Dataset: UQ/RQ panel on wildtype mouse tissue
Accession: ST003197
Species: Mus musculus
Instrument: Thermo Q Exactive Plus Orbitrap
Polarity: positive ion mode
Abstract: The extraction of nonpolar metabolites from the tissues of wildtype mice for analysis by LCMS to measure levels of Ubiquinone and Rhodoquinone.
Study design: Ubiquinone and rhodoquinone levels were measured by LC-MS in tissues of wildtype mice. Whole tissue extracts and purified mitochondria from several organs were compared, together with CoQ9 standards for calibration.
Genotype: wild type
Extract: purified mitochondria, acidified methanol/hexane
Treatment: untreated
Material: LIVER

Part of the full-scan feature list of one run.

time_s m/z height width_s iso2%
585 864.947 2.6e4 2 -
585 802.807 2.4e4 1 -
585 629.130 2.2e4 3 -
585 844.442 5.4e4 5 -
585 803.955 4.8e4 2 -
585 877.434 4.8e4 2 -
585 809.444 4.8e4 1 -
585 870.922 4.6e4 2 -
585 770.987 4.6e4 3 -
585 808.578 4.5e4 3 -
585 726.509 4.4e4 5 -
585 898.418 3.6e4 2 -
585 856.950 3.6e4 1 -
585 862.961 3.1e4 2 -
585 748.535 3.0e4 3 -
585 835.600 2.8e4 1 -
585 782.996 2.6e4 2 -
585 891.922 2.5e4 1 -
585 916.919 2.4e4 2 -
586 900.738 5.7e4 4 -
586 757.565 5.4e4 5 -
586 765.064 4.2e4 7 -
586 914.434 4.0e4 4 -
586 786.000 3.5e4 3 -
586 868.951 3.2e4 3 -
586 698.435 3.2e4 2 -
586 730.561 2.4e4 6 -
586 625.611 1.8e4 1 -
586 717.533 1.6e4 1 -
586 833.936 4.3e4 1 -
586 829.449 4.2e4 1 -
586 854.951 4.0e4 3 -
586 790.968 3.7e4 2 -
586 879.931 2.9e4 2 -
586 919.918 2.9e4 1 -
586 940.394 2.9e4 1 -
586 866.956 2.6e4 2 -
586 719.539 1.5e4 1 -
586 906.416 5.7e4 2 -
586 843.440 5.6e4 3 -
586 837.438 5.5e4 2 -
586 977.346 4.5e4 1 -
586 926.411 4.1e4 2 -
586 836.943 3.3e4 2 -
586 778.979 3.2e4 4 -
586 894.915 2.9e4 1 -
586 763.820 2.1e4 1 -
586 919.403 4.1e4 2 -
586 892.452 4.0e4 2 -
586 877.943 3.5e4 2 -
586 734.559 3.2e4 2 -
586 801.479 3.0e4 1 -
586 893.916 2.7e4 2 -
586 703.527 2.0e4 2 -
586 764.979 5.6e4 9 -
586 933.416 3.9e4 3 -
586 964.365 3.1e4 3 -
586 856.939 3.0e4 3 -
586 914.922 3.0e4 2 -
586 688.502 2.5e4 4 -
586 949.323 5.3e4 1 -
586 817.434 4.9e4 3 -
586 723.507 4.2e4 4 -
586 848.945 4.1e4 2 -
586 825.945 3.8e4 1 -
586 861.944 3.4e4 1 -
586 832.954 3.1e4 4 -
586 746.558 4.8e4 7 -
586 888.432 4.7e4 3 -
586 743.444 4.0e4 1 -
586 810.468 3.8e4 2 -
586 843.947 3.3e4 1 -
586 915.440 3.2e4 5 -
586 901.748 3.1e4 5 -
586 903.404 3.1e4 1 -
586 876.938 2.7e4 1 -
586 855.932 2.3e4 1 -
586 717.523 2.1e4 6 -
586 719.535 2.0e4 1 -
586 739.647 1.9e4 2 -
586 765.149 5.7e4 2 -
586 932.425 4.6e4 2 -
586 847.953 3.7e4 4 -
586 834.606 3.7e4 6 -
586 775.394 3.6e4 1 -
586 813.519 3.4e4 1 -
586 818.950 3.3e4 3 -
586 833.958 2.9e4 1 -
586 702.524 2.3e4 4 -
586 815.554 2.1e4 1 -
586 605.428 2.1e4 5 -
587 829.943 5.7e4 4 -
587 977.374 3.7e4 7 -
587 796.470 4.6e4 2 -
587 810.458 4.3e4 4 -
587 927.429 3.7e4 4 -
587 828.947 3.3e4 4 -
587 789.006 2.8e4 3 -
587 707.364 2.7e4 6 -
587 869.941 2.2e4 1 -
587 718.533 4.8e4 5 -
587 790.984 4.4e4 1 -
587 921.381 3.5e4 1 -
587 824.952 3.3e4 1 -
587 619.307 4.7e4 5 -
587 663.336 4.0e4 7 -
587 816.453 3.9e4 2 -
587 827.454 3.8e4 1 -
587 730.554 2.8e4 2 -
587 965.374 2.6e4 2 -
587 732.550 2.4e4 2 -
587 846.946 2.3e4 4 -
587 850.450 5.8e4 1 -
587 890.447 5.7e4 2 -
587 797.490 3.8e4 2 -
587 810.953 3.5e4 1 -
587 876.423 3.2e4 2 -
587 924.393 2.3e4 1 -
587 831.965 2.2e4 1 -
587 763.901 2.2e4 1 -
587 842.446 5.0e4 2 -
587 794.575 4.2e4 1 -
587 779.483 3.8e4 2 -
587 872.460 3.6e4 3 -
587 955.791 3.3e4 4 -
587 749.522 2.1e4 4 -
588 814.526 4.4e4 1 -
588 837.415 5.5e4 4 -
588 829.442 5.0e4 2 -
588 954.338 3.6e4 1 -
588 938.375 3.5e4 1 -
588 739.376 1.6e4 1 -
588 958.351 3.7e4 2 -
588 951.300 5.1e4 1 -
588 836.429 3.7e4 6 -
588 798.487 2.9e4 1 -
588 975.347 2.0e4 3 -
588 720.550 1.9e4 3 -
588 799.993 1.8e4 1 -
588 703.526 1.7e4 5 -
588 929.766 5.0e4 3 -
588 605.549 4.0e4 13 -
588 932.427 3.1e4 1 -
588 940.374 2.7e4 2 -
588 641.353 2.1e4 2 -
588 776.397 2.7e4 9 -
588 955.344 2.4e4 1 -
588 629.547 3.9e4 16 -
588 956.337 2.9e4 7 -
588 920.362 2.2e4 1 -
588 987.270 4.1e4 2 -
588 628.535 3.8e4 15 -
589 836.571 3.7e4 2 -
589 988.299 2.8e4 5 -
589 765.149 4.2e4 5 -
589 829.434 2.7e4 3 -
589 815.543 1.7e4 3 -
589 795.569 1.7e4 2 -
589 945.311 5.6e4 6 -
589 887.565 2.5e4 13 -
589 816.442 2.1e4 11 -
589 818.942 1.8e4 2 -
589 850.955 1.8e4 1 -
589 855.922 3.0e4 5 -
589 776.003 2.6e4 3 -
589 836.931 4.1e4 6 -
589 970.347 2.3e4 2 -
589 969.354 2.2e4 5 -
589 877.568 1.8e4 1 -
589 743.547 1.7e4 2 -
589 630.554 1.7e4 8 -
589 760.463 3.9e4 1 -
589 955.336 2.2e4 2 -
589 954.782 3.0e4 3 -
589 978.372 2.2e4 3 -
589 797.995 1.7e4 3 -
590 814.533 4.4e4 6 -
590 902.410 2.4e4 6 -
590 917.452 2.3e4 4 -
590 736.498 1.8e4 3 -
590 932.451 2.6e4 1 -
590 702.515 1.8e4 4 -
590 794.575 4.4e4 10 -
590 914.458 4.0e4 12 -
590 760.449 3.0e4 6 -
590 835.441 2.0e4 1 -
590 958.337 1.9e4 1 -
590 938.375 2.9e4 4 -
590 900.743 2.6e4 12 -
590 972.343 2.2e4 3 -
590 763.902 1.7e4 3 -
590 620.436 1.5e4 3 -
590 986.292 4.5e4 5 -
590 952.327 2.2e4 1 -
590 928.348 3.1e4 4 -
590 775.516 1.5e4 1 -
590 772.572 1.7e4 1 -
591 977.363 3.3e4 2 -
591 970.333 1.9e4 2 -
591 837.432 3.5e4 1 -
